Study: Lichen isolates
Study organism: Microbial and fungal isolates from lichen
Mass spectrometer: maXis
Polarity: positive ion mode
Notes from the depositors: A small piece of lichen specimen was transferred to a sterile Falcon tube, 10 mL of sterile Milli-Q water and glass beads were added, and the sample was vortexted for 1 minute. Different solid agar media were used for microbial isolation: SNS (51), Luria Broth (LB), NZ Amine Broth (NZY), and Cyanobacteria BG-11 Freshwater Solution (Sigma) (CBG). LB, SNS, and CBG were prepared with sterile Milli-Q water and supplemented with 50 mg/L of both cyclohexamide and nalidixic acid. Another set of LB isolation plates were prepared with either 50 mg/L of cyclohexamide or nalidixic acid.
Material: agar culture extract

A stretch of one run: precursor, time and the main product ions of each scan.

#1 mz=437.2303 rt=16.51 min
{"peak_list": [[156.1413, 1], [157.0753, 1], [187.8803, 1], [229.0453, 12], [230.0486, 2], [231.0522, 1], [255.1144, 1], [256.2537, 1], [302.8930, 1], [315.2969, 1], [332.3871, 1], [338.4122, 1], [357.3582, 1], [371.1458, 1], [371.1786, 1], [389.0365, 1], [390.2033, 1], [403.0495, 1], [422.3631, 1], [429.9022, 1], [435.2154, 4], [437.2283, 100]]}

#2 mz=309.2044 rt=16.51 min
{"peak_list": [[87.0207, 4], [133.9769, 3], [149.0244, 4], [169.0360, 6], [185.0078, 4], [187.1472, 5], [221.1423, 3], [224.0618, 4], [234.2934, 4], [239.1592, 4], [248.1968, 3], [306.1596, 4], [307.1197, 4], [307.1625, 7], [309.2028, 100]]}

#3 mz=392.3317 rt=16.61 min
{"peak_list": [[107.1025, 5], [107.9693, 5], [133.1034, 6], [144.0546, 5], [145.0956, 6], [147.1044, 7], [150.0349, 4], [153.0953, 5], [155.1089, 6], [159.1078, 5], [170.0940, 6], [172.1094, 5], [173.0765, 5], [173.1158, 5], [210.1289, 5], [267.1854, 5], [300.2706, 5], [326.2733, 6], [327.2987, 6], [338.8309, 6], [350.1827, 6], [392.3289, 100]]}

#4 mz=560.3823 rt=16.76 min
{"peak_list": [[149.1317, 15], [164.1556, 12], [192.0973, 9], [201.0006, 9], [209.0856, 10], [229.0441, 13], [231.0365, 9], [243.0167, 11], [244.1628, 12], [249.1201, 9], [263.2332, 14], [263.2761, 9], [327.1436, 10], [338.2748, 10], [355.2693, 9], [365.1664, 9], [382.2496, 13], [383.2434, 100], [383.7478, 60], [384.2438, 64], [384.7347, 23], [412.1927, 13]]}

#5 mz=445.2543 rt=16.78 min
{"peak_list": [[149.0246, 5], [193.0112, 5], [207.1731, 4], [279.3444, 5], [377.2653, 100], [378.2675, 36], [379.2721, 12], [399.2431, 5], [443.3332, 7], [445.2484, 5]]}

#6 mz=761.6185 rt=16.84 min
{"peak_list": [[93.0733, 9], [110.1036, 9], [121.0962, 9], [135.1201, 9], [149.1293, 7], [174.1332, 16], [191.1358, 8], [268.9612, 7], [279.2383, 11], [280.2317, 9], [285.1595, 8], [296.3687, 8], [354.4150, 7], [378.2511, 8], [404.9148, 10], [423.3706, 95], [424.3727, 48], [483.3903, 25], [484.3977, 14], [575.4935, 10], [758.5495, 8], [761.6154, 100]]}

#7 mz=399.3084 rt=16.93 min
{"peak_list": [[149.1388, 8], [163.0632, 8], [219.0230, 7], [247.2354, 7], [274.1527, 6], [279.2644, 5], [289.2775, 6], [301.1362, 6], [307.8669, 9], [325.0406, 7], [329.2400, 10], [339.1636, 7], [348.2256, 6], [352.8575, 7], [355.1980, 6], [357.1437, 7], [373.2043, 7], [391.8174, 6], [397.2491, 10], [397.3153, 12], [397.3374, 11], [399.3050, 100]]}

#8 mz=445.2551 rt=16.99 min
{"peak_list": [[315.1311, 5], [377.2658, 100], [378.2690, 32], [379.2706, 5], [443.3309, 14]]}

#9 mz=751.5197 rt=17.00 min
{"peak_list": [[157.0754, 11], [190.0632, 10], [203.1676, 11], [207.0985, 10], [235.1321, 8], [239.0887, 10], [325.2057, 10], [329.2229, 9], [383.2213, 8], [395.1850, 9], [395.2219, 15], [395.2535, 22], [396.9714, 9], [397.2535, 8], [399.2015, 16], [401.2219, 8], [401.2617, 8], [418.2016, 9], [442.2923, 8], [456.0856, 8], [709.5624, 8], [751.5165, 100]]}

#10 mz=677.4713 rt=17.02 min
{"peak_list": [[107.9712, 8], [137.0586, 8], [158.9718, 8], [174.0857, 11], [253.0842, 9], [265.9500, 9], [320.8559, 10], [321.1447, 8], [321.2422, 8], [321.8684, 9], [323.0486, 8], [323.1943, 100], [323.2633, 8], [324.1981, 61], [325.1985, 17], [356.2904, 7], [358.7139, 7], [377.2689, 16], [378.2660, 8], [387.2803, 8], [397.3618, 10], [635.1014, 7]]}

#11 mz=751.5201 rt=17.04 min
{"peak_list": [[59.9159, 7], [123.0413, 7], [184.8808, 9], [197.1867, 7], [201.0794, 7], [230.9152, 8], [329.2489, 8], [332.2226, 7], [333.1100, 9], [377.2643, 10], [378.2892, 9], [380.2699, 8], [391.3015, 7], [395.1495, 10], [399.1996, 8], [409.3517, 7], [544.3140, 6], [623.7368, 7], [638.4614, 7], [705.2430, 9], [709.1121, 8], [751.5163, 100]]}

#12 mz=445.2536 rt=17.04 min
{"peak_list": [[173.0473, 4], [261.0522, 4], [264.9221, 4], [273.9221, 4], [325.2057, 4], [377.1752, 6], [377.2644, 100], [378.2668, 24], [380.2854, 4], [406.1847, 4], [443.3381, 17]]}

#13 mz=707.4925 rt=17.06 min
{"peak_list": [[226.9495, 5], [274.1136, 5], [279.1152, 5], [316.3022, 5], [323.2316, 7], [337.2608, 5], [355.2698, 5], [357.1533, 10], [365.2700, 6], [377.2646, 5], [431.9154, 6], [466.5381, 6], [468.9788, 5], [514.8622, 5], [562.8583, 5], [575.7083, 5], [623.1016, 5], [631.3561, 7], [674.5903, 5], [686.4854, 6], [704.6417, 6], [707.4861, 100]]}

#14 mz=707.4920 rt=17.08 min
{"peak_list": [[226.9525, 4], [233.1833, 4], [302.2014, 5], [304.9756, 4], [331.2277, 4], [354.1714, 4], [357.1366, 5], [357.1705, 4], [365.2676, 11], [377.2607, 6], [429.4165, 4], [430.9191, 4], [495.3469, 6], [556.9384, 4], [564.5026, 5], [583.0956, 4], [655.3494, 5], [664.3115, 4], [694.2562, 4], [703.7278, 5], [704.5456, 4], [707.4873, 100]]}

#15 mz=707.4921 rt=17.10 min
{"peak_list": [[215.0354, 4], [242.9200, 3], [274.1690, 4], [318.1733, 4], [337.2820, 3], [343.1005, 4], [343.2221, 4], [369.2276, 4], [399.2071, 4], [425.8925, 3], [429.1972, 7], [437.7624, 4], [461.1919, 3], [580.7516, 4], [594.7735, 3], [604.3693, 5], [630.5050, 3], [635.7935, 3], [667.5204, 4], [704.5465, 4], [705.5388, 4], [707.4871, 100]]}

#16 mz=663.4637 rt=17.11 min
{"peak_list": [[158.9644, 6], [173.0865, 8], [174.9375, 6], [177.1054, 7], [226.9491, 7], [229.0558, 8], [269.0815, 7], [312.2546, 7], [323.2166, 6], [333.2297, 6], [356.2564, 6], [365.2609, 7], [385.3359, 7], [385.3828, 7], [456.2088, 6], [499.0384, 6], [530.9677, 6], [532.1194, 7], [579.0740, 6], [644.4951, 6], [661.3128, 6], [663.4603, 100]]}

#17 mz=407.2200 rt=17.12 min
{"peak_list": [[90.0282, 5], [184.8917, 3], [215.0301, 15], [216.0349, 7], [217.0483, 3], [225.1300, 4], [239.1628, 4], [241.1614, 4], [278.8989, 4], [285.1760, 4], [305.2883, 4], [312.8073, 3], [328.7545, 4], [332.7978, 4], [335.1713, 6], [337.1375, 5], [375.2914, 5], [381.3097, 5], [388.2603, 4], [402.1077, 4], [405.2238, 4], [407.2179, 100]]}

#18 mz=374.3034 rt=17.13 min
{"peak_list": [[208.9905, 8], [209.1286, 10], [233.0707, 8], [234.1354, 9], [283.2768, 9], [288.9189, 8], [305.1598, 7], [306.8985, 8], [313.1488, 9], [316.1815, 7], [316.9713, 7], [318.1701, 7], [374.3016, 100]]}

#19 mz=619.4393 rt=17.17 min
{"peak_list": [[121.1017, 5], [134.9972, 4], [147.1233, 5], [173.0800, 5], [226.9521, 5], [244.1779, 3], [251.1626, 3], [306.9351, 3], [430.9142, 4], [443.0627, 3], [443.2764, 4], [483.3574, 3], [488.2354, 4], [519.3282, 5], [550.9928, 4], [573.9845, 4], [612.6222, 4], [612.9030, 4], [616.4213, 4], [616.4979, 4], [617.4247, 4], [619.4376, 100]]}

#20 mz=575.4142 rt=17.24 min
{"peak_list": [[158.9695, 2], [173.0762, 2], [197.0890, 2], [226.9493, 2], [264.9287, 2], [305.2361, 2], [306.9179, 2], [321.1592, 2], [356.3169, 2], [372.1671, 2], [394.4497, 2], [395.2921, 2], [418.9675, 2], [452.5056, 2], [491.3325, 2], [502.8743, 2], [505.0189, 2], [529.0529, 2], [531.0416, 3], [546.8433, 2], [573.2297, 2], [575.4124, 100]]}

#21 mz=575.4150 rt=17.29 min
{"peak_list": [[134.0878, 1], [173.0802, 1], [226.9525, 1], [280.9403, 1], [292.8840, 2], [308.1537, 1], [319.1438, 1], [329.9720, 1], [338.1897, 1], [341.7015, 1], [362.2589, 1], [371.1645, 1], [428.7527, 1], [429.1154, 1], [435.0481, 2], [469.1037, 1], [476.6908, 1], [492.0963, 2], [496.5746, 1], [534.3586, 1], [573.2323, 1], [575.4136, 100]]}

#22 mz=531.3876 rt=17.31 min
{"peak_list": [[126.0352, 1], [168.1084, 1], [192.7816, 1], [216.1487, 1], [226.1073, 1], [226.9475, 2], [255.7253, 1], [290.3616, 1], [294.8453, 1], [328.3357, 1], [393.1894, 1], [397.1537, 1], [398.1738, 1], [405.3105, 1], [426.3157, 1], [431.1745, 1], [465.2226, 1], [467.2726, 1], [479.0220, 1], [528.9974, 1], [529.3664, 1], [531.3850, 100]]}

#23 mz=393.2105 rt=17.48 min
{"peak_list": [[151.0947, 8], [167.0395, 6], [182.9996, 8], [189.1652, 8], [193.0861, 10], [195.1242, 9], [229.1586, 7], [240.2445, 7], [254.8703, 7], [255.7352, 11], [277.1468, 7], [333.3052, 7], [334.2956, 10], [351.6924, 7], [354.2762, 8], [359.4083, 9], [363.4076, 8], [373.3509, 7], [378.3206, 7], [379.3510, 8], [391.2825, 12], [393.2081, 100]]}

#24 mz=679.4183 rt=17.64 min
{"peak_list": [[158.9597, 7], [191.1413, 6], [197.0808, 8], [217.1101, 6], [297.2809, 8], [310.2748, 8], [323.1851, 7], [385.1765, 6], [401.9445, 6], [418.1862, 6], [441.2725, 6], [445.1945, 6], [494.2403, 9], [543.3217, 6], [604.8452, 6], [608.4925, 6], [616.2003, 7], [619.1038, 7], [630.4863, 6], [663.4041, 6], [674.6835, 6], [679.4146, 100]]}

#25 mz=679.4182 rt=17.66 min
{"peak_list": [[116.1468, 8], [146.1204, 18], [161.1124, 8], [219.1737, 7], [249.1831, 9], [273.1424, 7], [294.8631, 8], [336.9429, 7], [338.1423, 10], [343.2339, 7], [375.1839, 9], [399.4028, 8], [401.2865, 7], [480.5010, 7], [501.1803, 8], [533.1633, 8], [555.2631, 9], [571.0189, 8], [638.9907, 8], [676.6559, 8], [677.4362, 12], [679.4202, 100]]}

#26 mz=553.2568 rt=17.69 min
{"peak_list": [[146.8918, 4], [159.1126, 5], [226.9524, 4], [243.1002, 5], [337.0705, 5], [386.6933, 4], [405.1708, 5], [407.7750, 4], [415.1469, 4], [419.1387, 4], [419.1741, 6], [420.1735, 5], [440.7747, 4], [458.0605, 4], [469.3018, 5], [483.2661, 5], [483.3318, 5], [494.9525, 4], [518.8482, 6], [521.3856, 4], [551.2944, 4], [553.2561, 100]]}

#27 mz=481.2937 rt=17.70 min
{"peak_list": [[125.1031, 8], [151.1142, 8], [239.0243, 7], [258.1950, 7], [323.1348, 7], [351.8341, 7], [355.2278, 17], [356.2317, 8], [358.2318, 6], [358.8122, 6], [370.2269, 7], [387.1083, 7], [403.3180, 8], [422.3553, 14], [429.4658, 8], [430.2952, 7], [445.2613, 8], [448.7328, 7], [461.4251, 34], [462.4278, 8], [479.4387, 36], [481.2925, 100]]}

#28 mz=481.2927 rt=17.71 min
{"peak_list": [[125.1077, 4], [144.0354, 4], [150.9308, 4], [151.1118, 4], [197.2373, 4], [203.1849, 3], [261.1329, 5], [307.2914, 4], [321.3230, 8], [339.9782, 4], [355.2249, 8], [356.2218, 11], [371.1621, 4], [373.2317, 5], [401.7768, 5], [441.2931, 4], [445.2909, 4], [461.4269, 16], [462.4212, 8], [479.2625, 4], [479.4384, 28], [481.2909, 100]]}

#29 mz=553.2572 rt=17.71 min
{"peak_list": [[117.0537, 6], [137.8685, 5], [158.9571, 6], [184.8892, 5], [199.1678, 6], [253.2017, 6], [256.9589, 5], [265.9568, 6], [273.0140, 5], [369.0867, 5], [419.1815, 15], [453.1497, 7], [468.8882, 5], [472.1131, 6], [476.8343, 6], [484.2961, 5], [497.4931, 6], [509.3627, 5], [549.6305, 5], [550.4193, 6], [551.6387, 7], [553.2531, 100]]}

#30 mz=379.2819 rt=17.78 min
{"peak_list": [[117.0688, 6], [193.0861, 6], [232.9827, 5], [259.7966, 6], [279.1916, 6], [293.9716, 7], [301.0261, 8], [309.1971, 6], [316.1145, 5], [327.6874, 6], [353.8867, 6], [365.1208, 5], [377.0983, 6], [377.2104, 5], [377.2659, 11], [377.3156, 6], [379.2816, 100]]}
